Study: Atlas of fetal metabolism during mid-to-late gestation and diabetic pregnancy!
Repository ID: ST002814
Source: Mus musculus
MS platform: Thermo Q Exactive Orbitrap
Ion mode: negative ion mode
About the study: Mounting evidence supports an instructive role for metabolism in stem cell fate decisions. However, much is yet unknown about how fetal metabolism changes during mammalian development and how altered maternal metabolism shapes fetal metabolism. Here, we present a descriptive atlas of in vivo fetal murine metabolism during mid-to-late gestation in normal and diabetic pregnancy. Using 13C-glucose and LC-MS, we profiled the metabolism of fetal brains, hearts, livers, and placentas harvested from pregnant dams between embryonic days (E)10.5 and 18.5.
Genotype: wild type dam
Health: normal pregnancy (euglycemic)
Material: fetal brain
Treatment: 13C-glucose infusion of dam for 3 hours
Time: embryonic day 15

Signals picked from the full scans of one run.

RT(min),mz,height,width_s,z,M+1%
18.37,715.7501,3.2e4,27,-,-
18.37,821.7140,3.0e4,24,-,-
18.37,799.7230,3.0e4,14,-,-
18.37,164.9764,2.8e4,21,-,-
18.37,140.9321,2.5e4,17,-,-
18.37,204.9691,2.5e4,20,-,-
18.37,190.9533,2.1e4,17,-,-
18.37,150.9608,1.9e4,17,-,-
18.37,149.9767,1.7e4,18,-,-
18.37,906.6878,1.3e4,20,-,-
18.43,100.9952,1.9e5,44,-,-
18.43,840.6948,1.2e5,14,-,-
18.43,122.9507,1.0e5,31,-,-
18.43,673.7623,9.6e4,10,-,-
18.43,100.9804,9.5e4,24,-,-
18.43,567.7982,8.7e4,14,-,-
18.43,182.9546,8.0e4,186,-,-
18.43,946.6583,6.8e4,14,-,-
18.43,726.7442,6.5e4,14,-,-
18.43,587.7940,6.2e4,17,-,-
18.43,693.7575,6.2e4,14,-,-
18.43,122.9827,5.9e4,24,-,-
18.43,640.7767,5.8e4,14,1,29
18.43,188.9086,4.9e4,31,-,-
18.43,143.0308,4.8e4,34,-,-
18.43,662.7691,4.5e4,27,-,-
18.43,166.9316,3.3e4,20,-,-
18.43,140.9576,3.2e4,24,-,-
18.43,184.9527,2.7e4,55,-,-
18.43,144.9536,2.5e4,75,-,-
18.43,228.8920,2.4e4,31,-,-
18.43,162.9360,2.0e4,14,-,-
18.49,355.8711,2.4e5,17,-,-
18.49,375.8671,2.0e5,17,-,-
18.49,628.7673,1.8e5,11,-,-
18.49,456.8321,1.7e5,14,-,-
18.49,100.9726,1.6e5,31,-,-
18.49,522.8033,1.6e5,14,-,-
18.49,182.9872,1.0e5,51,-,-
18.49,734.7308,9.8e4,11,-,-
18.49,500.8220,8.9e4,17,-,-
18.49,562.7958,6.9e4,14,-,-
18.49,312.8738,3.9e4,14,-,-
18.49,100.9985,3.7e4,21,-,-
18.55,288.8943,1.9e5,21,-,-
18.55,246.9026,6.1e4,21,-,-
18.55,328.8866,3.8e4,14,-,-
18.55,293.8972,3.2e4,14,-,-
18.55,171.0759,1.5e4,434,-,-
18.60,448.7875,2.2e5,14,-,-
18.60,222.9222,1.2e5,41,-,-
18.60,554.7509,1.1e5,14,-,-
18.60,178.9324,1.0e5,27,-,-
18.60,187.9327,8.7e4,27,-,-
18.60,388.8500,6.8e4,21,-,-
18.60,328.8475,5.9e4,14,-,-
18.60,410.8319,4.0e4,14,-,-
18.60,266.9125,3.8e4,27,-,-
18.66,382.8161,2.2e5,17,-,-
18.66,464.7612,1.9e5,17,-,-
18.66,182.9904,8.9e4,103,-,-
18.66,426.8055,6.3e4,14,-,-
18.66,216.9294,6.3e4,38,-,-
18.66,466.7591,5.7e4,14,-,-
18.66,72.9743,5.6e4,34,-,-
18.66,306.8660,4.6e4,27,-,-
18.66,269.8787,3.4e4,27,-,-
18.66,182.9942,2.4e4,14,-,-
18.66,366.8677,2.0e4,17,-,-
18.66,170.0806,2.0e4,492,-,-
18.66,156.1012,1.6e4,538,-,-
18.72,398.7898,1.7e5,34,-,-
18.72,564.7168,6.9e4,17,-,-
18.72,138.9572,6.0e4,34,-,-
18.72,158.9485,5.9e4,34,-,-
18.72,160.9396,5.5e4,31,-,-
18.72,542.7350,4.6e4,34,-,-
18.72,520.7269,3.4e4,24,-,-
18.72,406.8216,3.1e4,24,-,-
18.77,480.7350,1.6e5,34,-,-
18.77,404.8239,1.2e5,27,-,-
18.77,442.7796,1.1e5,27,-,-
18.77,482.7330,6.2e4,38,-,-
18.77,504.7797,5.2e4,27,-,-
18.77,618.6461,4.5e4,41,-,-
18.77,220.9224,4.5e4,20,-,-
18.77,582.6886,3.9e4,24,-,-
18.77,360.8343,3.7e4,27,-,-
18.77,220.8969,3.0e4,24,-,-
18.77,95.9939,2.7e4,38,-,-
18.83,116.9736,2.0e5,17,-,-
18.83,238.8963,1.7e5,31,-,-
18.83,520.7530,1.3e5,34,-,-
18.83,160.9243,1.3e5,17,-,-
18.83,172.9155,1.2e5,100,-,-
18.83,134.9684,1.2e5,38,-,-
18.83,161.9558,1.2e5,38,-,-
18.83,244.9304,8.1e4,38,-,-
18.83,620.7089,7.5e4,31,-,-
18.83,203.9067,7.4e4,24,-,-
